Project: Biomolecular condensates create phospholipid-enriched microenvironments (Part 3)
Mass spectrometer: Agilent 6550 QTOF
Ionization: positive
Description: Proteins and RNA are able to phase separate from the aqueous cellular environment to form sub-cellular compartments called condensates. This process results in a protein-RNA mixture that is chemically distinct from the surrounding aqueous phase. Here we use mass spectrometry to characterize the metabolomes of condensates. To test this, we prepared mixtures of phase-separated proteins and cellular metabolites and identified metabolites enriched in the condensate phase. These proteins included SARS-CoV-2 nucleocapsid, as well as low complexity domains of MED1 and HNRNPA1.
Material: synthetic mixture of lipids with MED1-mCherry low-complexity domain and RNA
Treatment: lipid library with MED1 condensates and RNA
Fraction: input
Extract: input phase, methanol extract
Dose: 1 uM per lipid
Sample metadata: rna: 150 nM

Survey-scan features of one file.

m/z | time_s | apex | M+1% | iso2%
352.232 | 688 | 5.3e4 | - | -
614.386 | 697 | 3.9e4 | 60 | -
215.150 | 704 | 5.4e4 | - | -
370.163 | 706 | 3.0e5 | 16 | -
191.103 | 706 | 1.3e5 | 8 | -
277.190 | 709 | 1.2e5 | 19 | -
173.092 | 711 | 4.3e4 | - | -
351.228 | 716 | 2.5e5 | - | -
335.233 | 716 | 5.2e4 | - | -
148.097 | 721 | 6.5e4 | - | -
365.167 | 722 | 2.8e5 | 16 | -
189.087 | 723 | 1.4e5 | 9 | -
368.255 | 723 | 7.5e4 | - | -
177.088 | 724 | 1.1e6 | 7 | 1
59.060 | 727 | 3.0e5 | - | -
205.119 | 732 | 8.0e4 | - | -
369.240 | 736 | 1.8e5 | - | -
370.243 | 740 | 3.9e4 | - | -
383.254 | 741 | 1.4e5 | - | -
283.203 | 745 | 5.0e4 | - | -
184.134 | 745 | 3.9e4 | - | -
129.066 | 757 | 5.8e5 | 7 | -
157.108 | 766 | 6.4e4 | - | -
224.128 | 787 | 2.9e5 | - | -
329.096 | 790 | 1.4e5 | - | -
194.117 | 799 | 7.5e4 | - | -
385.091 | 832 | 4.9e4 | - | -
450.307 | 844 | 5.6e4 | - | -
42.032 | 844 | 4.2e4 | - | -
451.293 | 846 | 3.5e5 | 24 | 7
434.285 | 846 | 5.6e4 | 22 | -
141.114 | 847 | 5.0e6 | 7 | -
531.200 | 847 | 2.6e5 | 17 | -
465.307 | 847 | 1.7e5 | 28 | 7
417.286 | 847 | 1.1e5 | 26 | -
112.086 | 847 | 6.6e4 | - | -
85.075 | 848 | 1.1e5 | - | -
433.281 | 849 | 2.1e5 | - | -
365.255 | 850 | 5.3e4 | 23 | -
322.133 | 879 | 1.6e5 | - | -
258.110 | 889 | 8.3e4 | - | -
321.130 | 891 | 1.2e6 | - | -
189.087 | 891 | 1.2e5 | - | -
235.093 | 898 | 1.3e5 | - | -
187.071 | 898 | 4.7e4 | - | -
292.114 | 902 | 1.2e5 | - | -
385.091 | 935 | 6.5e4 | - | -
118.122 | 951 | 8.4e4 | - | -
307.115 | 953 | 1.5e7 | 13 | 2
293.173 | 953 | 8.2e5 | - | -
237.112 | 955 | 1.9e5 | 16 | -
174.076 | 957 | 7.3e4 | - | -
351.152 | 1002 | 9.6e4 | 16 | -
315.081 | 1006 | 3.3e6 | 10 | 2
329.097 | 1012 | 5.4e6 | 11 | 2
314.096 | 1014 | 9.5e4 | - | -
365.167 | 1015 | 1.6e5 | - | -
343.112 | 1022 | 5.6e5 | - | -
369.239 | 1025 | 3.1e5 | - | -
344.115 | 1026 | 7.9e4 | - | -
370.242 | 1032 | 6.7e4 | - | -
346.010 | 1049 | 1.3e5 | 14 | 3
367.992 | 1050 | 6.4e4 | - | -
373.060 | 1073 | 4.2e4 | - | -
337.062 | 1080 | 2.0e5 | 13 | 3
64.015 | 1081 | 1.0e5 | - | -
104.992 | 1083 | 4.0e5 | - | -
186.996 | 1086 | 3.0e5 | - | -
268.999 | 1086 | 2.1e5 | - | -
359.044 | 1086 | 1.1e5 | - | -
351.002 | 1086 | 3.8e4 | - | -
381.026 | 1092 | 4.9e4 | 15 | -
351.078 | 1095 | 7.4e4 | - | -
299.162 | 1096 | 8.3e4 | - | -
315.157 | 1101 | 1.0e5 | - | -
247.131 | 1106 | 1.2e5 | - | -
348.187 | 1114 | 5.3e4 | 20 | -
347.183 | 1117 | 2.6e5 | - | -
334.171 | 1124 | 4.9e4 | - | -
333.168 | 1129 | 2.6e5 | - | -
367.094 | 1137 | 7.7e4 | - | -
343.112 | 1149 | 6.9e5 | - | -
344.115 | 1156 | 9.3e4 | 21 | -
330.100 | 1164 | 6.9e5 | 18 | -
314.096 | 1164 | 1.0e5 | - | -
329.097 | 1170 | 6.2e6 | - | -
316.083 | 1186 | 3.9e5 | 20 | -
315.081 | 1190 | 3.8e6 | - | -
293.099 | 1240 | 2.6e6 | - | -
294.101 | 1245 | 2.9e5 | 18 | -
160.059 | 1253 | 4.8e4 | - | -
351.151 | 1285 | 2.7e5 | 15 | -
365.167 | 1304 | 5.6e5 | - | -
366.169 | 1307 | 9.2e4 | - | -
370.241 | 1371 | 2.1e5 | 19 | -
369.239 | 1375 | 9.4e5 | - | -
318.938 | 1380 | 4.2e4 | - | -
313.982 | 1391 | 9.4e4 | - | -
310.234 | 1396 | 3.8e4 | - | -
292.113 | 1404 | 1.1e5 | - | -
307.114 | 1420 | 1.2e7 | - | -
309.118 | 1422 | 2.4e5 | 11 | -
321.129 | 1423 | 1.3e6 | - | -
174.075 | 1426 | 5.6e4 | - | -
308.117 | 1428 | 1.4e6 | - | -
322.132 | 1433 | 1.7e5 | - | -
223.202 | 1443 | 1.3e5 | - | -
249.107 | 1463 | 4.0e4 | - | -
235.091 | 1469 | 1.2e5 | - | -
237.220 | 1480 | 1.0e5 | - | -
351.151 | 1496 | 7.5e4 | - | -
315.079 | 1513 | 8.0e5 | 11 | 2
237.111 | 1521 | 1.7e5 | 16 | -
225.147 | 1527 | 5.2e5 | 16 | 3
277.180 | 1527 | 3.1e5 | 19 | -
299.160 | 1529 | 5.5e4 | 25 | -
247.129 | 1529 | 4.9e4 | 16 | -
347.181 | 1530 | 4.0e4 | 24 | -
222.119 | 1531 | 6.2e4 | - | -
209.189 | 1531 | 5.7e4 | - | -
283.201 | 1548 | 3.2e5 | 17 | 3
59.059 | 1552 | 1.3e6 | 2 | -
351.227 | 1553 | 6.3e5 | 22 | -
383.254 | 1553 | 6.2e5 | 22 | 4
335.232 | 1553 | 4.5e5 | 20 | 4
170.128 | 1554 | 1.1e6 | 10 | 1
343.222 | 1554 | 4.9e4 | 23 | -
265.177 | 1555 | 2.0e5 | 16 | -
118.085 | 1555 | 1.2e5 | 7 | -
156.112 | 1555 | 7.4e4 | - | -
115.122 | 1555 | 6.6e4 | - | -
111.091 | 1555 | 6.5e4 | - | -
315.135 | 1555 | 6.2e4 | 18 | 11
359.083 | 1555 | 4.6e4 | 16 | 11
363.155 | 1555 | 4.3e4 | 23 | -
349.139 | 1555 | 4.3e4 | 19 | -
155.128 | 1556 | 6.3e5 | - | -
102.126 | 1556 | 3.1e5 | - | -
345.068 | 1556 | 2.7e5 | 12 | 8
322.236 | 1556 | 2.1e5 | - | -
331.052 | 1556 | 1.7e5 | 12 | 9
185.140 | 1556 | 5.8e4 | - | -
86.094 | 1556 | 5.3e4 | - | -
88.111 | 1556 | 4.2e4 | - | -
330.225 | 1556 | 4.0e4 | - | -
365.164 | 1557 | 2.8e5 | - | -
338.230 | 1557 | 1.9e5 | 22 | -
46.062 | 1557 | 1.7e5 | - | -
371.256 | 1557 | 6.2e4 | 19 | -
356.239 | 1558 | 8.7e4 | 24 | -
346.007 | 1559 | 4.4e4 | - | -
165.086 | 1560 | 5.8e4 | - | -
279.155 | 1564 | 8.0e4 | - | -
239.159 | 1564 | 6.9e4 | - | -
115.034 | 1564 | 4.6e4 | - | -
279.186 | 1564 | 4.5e4 | - | -
249.216 | 1564 | 4.0e4 | 20 | -
251.233 | 1566 | 4.1e5 | 18 | 2
161.091 | 1566 | 2.7e5 | - | -
203.102 | 1566 | 2.4e5 | - | -
309.202 | 1566 | 2.0e5 | - | -
302.192 | 1566 | 1.1e5 | - | -
238.139 | 1566 | 6.3e4 | - | -
257.170 | 1566 | 6.2e4 | 23 | -
209.148 | 1567 | 5.1e4 | - | -
149.055 | 1567 | 4.4e4 | - | -
267.119 | 1567 | 3.9e4 | - | -
249.180 | 1567 | 3.9e4 | 28 | -
329.092 | 1568 | 1.1e6 | 12 | 2
325.197 | 1568 | 9.4e5 | 22 | 3
311.182 | 1568 | 8.7e5 | 20 | -
221.113 | 1568 | 8.1e5 | 15 | 2
277.176 | 1568 | 5.8e5 | 20 | -
294.202 | 1568 | 5.7e5 | - | -
235.165 | 1568 | 4.2e5 | - | -
237.217 | 1568 | 2.5e5 | 19 | -
343.107 | 1568 | 1.5e5 | 15 | -
209.185 | 1568 | 1.3e5 | 18 | -
263.232 | 1568 | 5.0e4 | - | -
215.123 | 1568 | 4.1e4 | - | -
296.213 | 1568 | 3.8e4 | 26 | -
307.110 | 1570 | 6.5e6 | 11 | -
293.094 | 1570 | 1.7e6 | 11 | 2
293.171 | 1570 | 1.3e6 | 20 | -
225.145 | 1570 | 1.3e6 | 14 | -
321.126 | 1570 | 1.1e6 | - | -
237.108 | 1570 | 4.6e5 | - | -
223.201 | 1570 | 4.0e5 | 17 | -
310.199 | 1570 | 2.5e5 | - | -
295.199 | 1570 | 1.3e5 | - | -
235.088 | 1570 | 1.3e5 | - | -
310.231 | 1570 | 1.2e5 | - | -
197.149 | 1570 | 7.8e4 | - | -
249.104 | 1570 | 7.5e4 | 14 | -
253.139 | 1570 | 6.9e4 | - | -
292.110 | 1570 | 6.5e4 | - | -
291.191 | 1570 | 5.7e4 | - | -
165.050 | 1570 | 4.7e4 | - | -
255.118 | 1570 | 4.6e4 | - | -
267.154 | 1570 | 4.2e4 | - | -
252.242 | 1572 | 7.4e4 | - | -
238.226 | 1572 | 4.7e4 | - | -
209.191 | 1574 | 1.4e5 | - | -
310.237 | 1574 | 1.2e5 | - | -
236.174 | 1574 | 7.3e4 | - | -
263.237 | 1574 | 5.2e4 | - | -
204.115 | 1576 | 3.8e4 | - | -
267.125 | 1580 | 4.3e4 | - | -
291.197 | 1586 | 6.2e4 | - | -
249.109 | 1587 | 8.5e4 | - | -
239.164 | 1587 | 7.3e4 | - | -
257.176 | 1587 | 6.5e4 | - | -
326.205 | 1587 | 2.1e5 | - | -
226.153 | 1587 | 1.9e5 | - | -
149.060 | 1593 | 4.5e4 | - | -
209.154 | 1594 | 5.6e4 | - | -
237.114 | 1595 | 4.9e5 | 15 | -
225.151 | 1596 | 1.3e6 | - | -
325.203 | 1596 | 9.6e5 | - | -
311.188 | 1596 | 9.6e5 | 20 | -
235.171 | 1596 | 4.3e5 | - | -
294.180 | 1596 | 2.7e5 | - | -
309.207 | 1596 | 2.1e5 | - | -
295.203 | 1596 | 1.3e5 | - | -
141.092 | 1596 | 3.9e4 | - | -
149.024 | 1597 | 9.2e4 | - | -
165.056 | 1598 | 5.1e4 | - | -
249.222 | 1601 | 4.1e4 | - | -
253.145 | 1602 | 7.3e4 | - | -
292.115 | 1603 | 6.6e4 | - | -
255.124 | 1603 | 5.5e4 | - | -
209.118 | 1605 | 1.1e5 | - | -
219.139 | 1608 | 1.6e5 | - | -
118.087 | 1608 | 6.8e4 | - | -
269.140 | 1610 | 5.4e4 | - | -
294.174 | 1618 | 2.6e5 | - | -
310.198 | 1618 | 2.3e5 | - | -
219.133 | 1618 | 1.5e5 | - | -
302.191 | 1618 | 1.1e5 | 17 | -
118.081 | 1618 | 6.2e4 | - | -
383.250 | 1618 | 5.9e4 | - | -
115.034 | 1618 | 4.7e4 | - | -
160.055 | 1618 | 4.5e4 | - | -
235.164 | 1619 | 4.0e5 | - | -
251.232 | 1619 | 3.8e5 | 17 | -
309.201 | 1619 | 1.9e5 | - | -
312.185 | 1619 | 1.8e5 | - | -
209.185 | 1619 | 1.3e5 | 16 | -
310.231 | 1619 | 1.1e5 | - | -
209.112 | 1619 | 1.1e5 | 14 | -
149.018 | 1619 | 8.8e4 | - | -
169.081 | 1619 | 7.7e4 | - | -
257.170 | 1619 | 5.9e4 | 26 | -
238.138 | 1619 | 5.5e4 | - | -
295.197 | 1622 | 1.3e5 | - | -
197.148 | 1622 | 8.4e4 | - | -
322.134 | 1625 | 1.7e5 | - | -
269.175 | 1634 | 4.3e4 | - | -
315.081 | 1636 | 2.7e5 | - | -
177.089 | 1636 | 3.8e4 | - | -
307.116 | 1637 | 8.1e6 | - | -
293.177 | 1637 | 1.4e6 | - | -
321.131 | 1640 | 1.3e6 | - | -
215.129 | 1641 | 4.4e4 | - | -
293.100 | 1645 | 2.3e6 | - | -
308.119 | 1648 | 9.2e5 | 18 | -
235.094 | 1648 | 1.6e5 | - | -
197.155 | 1648 | 8.6e4 | - | -
160.061 | 1649 | 4.6e4 | - | -
174.077 | 1650 | 4.1e4 | - | -
294.103 | 1651 | 2.6e5 | - | -
161.091 | 1654 | 2.3e5 | - | -
279.155 | 1654 | 7.3e4 | - | -
238.138 | 1654 | 5.5e4 | - | -
238.220 | 1655 | 4.1e4 | - | -
237.108 | 1656 | 4.8e5 | - | -
219.133 | 1661 | 1.5e5 | 18 | -
293.170 | 1662 | 1.3e6 | - | -
294.201 | 1662 | 5.4e5 | - | -
237.216 | 1662 | 2.4e5 | - | -
295.197 | 1662 | 1.2e5 | - | -
302.191 | 1662 | 1.1e5 | - | -
238.111 | 1662 | 7.3e4 | - | -
118.081 | 1662 | 6.2e4 | - | -
291.190 | 1662 | 5.7e4 | 23 | -
267.118 | 1662 | 4.1e4 | - | -
235.164 | 1665 | 4.0e5 | 17 | -
235.088 | 1665 | 1.7e5 | - | -
343.106 | 1665 | 1.3e5 | - | -
278.178 | 1665 | 1.0e5 | - | -
197.148 | 1665 | 8.7e4 | - | -
269.134 | 1665 | 5.2e4 | - | -
209.148 | 1665 | 5.1e4 | - | -
177.083 | 1665 | 3.9e4 | - | -
174.071 | 1665 | 3.8e4 | - | -
322.128 | 1667 | 1.7e5 | 19 | -
115.034 | 1667 | 4.7e4 | - | -
165.050 | 1667 | 4.6e4 | - | -
279.187 | 1667 | 4.1e4 | - | -
